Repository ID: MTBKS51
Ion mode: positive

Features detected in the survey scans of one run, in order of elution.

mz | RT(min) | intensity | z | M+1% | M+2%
790.579 | 14.57 | 3.9e1 | - | - | -
574.530 | 14.58 | 6.0e1 | - | - | -
491.437 | 14.58 | 5.0e1 | - | - | -
441.425 | 14.58 | 4.1e1 | - | - | -
550.524 | 14.59 | 8.2e1 | - | - | -
436.392 | 14.59 | 7.5e1 | - | - | -
498.404 | 14.59 | 6.3e1 | - | - | -
578.558 | 14.59 | 5.9e1 | - | - | -
144.988 | 14.59 | 5.0e1 | - | - | -
412.389 | 14.59 | 4.7e1 | - | - | -
588.546 | 14.59 | 4.4e1 | - | - | -
551.540 | 14.59 | 4.1e1 | - | - | -
526.537 | 14.59 | 4.1e1 | - | - | -
572.468 | 14.60 | 8.6e1 | - | - | -
507.468 | 14.60 | 5.3e1 | - | - | -
505.456 | 14.60 | 4.2e1 | - | - | -
746.565 | 14.60 | 5.6e1 | - | - | -
456.454 | 14.60 | 5.6e1 | - | - | -
439.408 | 14.60 | 5.3e1 | - | - | -
448.391 | 14.60 | 5.1e1 | - | - | -
604.586 | 14.60 | 4.4e1 | - | - | -
440.418 | 14.61 | 1.1e2 | - | - | -
506.468 | 14.61 | 9.4e1 | - | - | -
634.614 | 14.61 | 4.3e1 | 1 | 52 | -
608.604 | 14.62 | 5.3e1 | - | - | -
558.492 | 14.62 | 4.9e1 | - | - | -
445.333 | 14.62 | 4.3e1 | - | - | -
514.446 | 14.62 | 4.1e1 | - | - | -
533.496 | 14.62 | 3.8e1 | - | - | -
421.352 | 14.63 | 5.1e1 | - | - | -
454.436 | 14.64 | 1.5e2 | - | - | -
396.339 | 14.64 | 6.1e1 | - | - | -
654.328 | 14.64 | 5.4e1 | - | - | -
394.347 | 14.64 | 4.2e1 | - | - | -
492.455 | 14.65 | 1.2e2 | - | - | -
443.336 | 14.65 | 4.4e1 | - | - | -
463.408 | 14.65 | 4.1e1 | - | - | -
437.384 | 14.65 | 4.1e1 | - | - | -
632.612 | 14.65 | 3.9e1 | - | - | -
578.568 | 14.65 | 7.4e1 | - | - | -
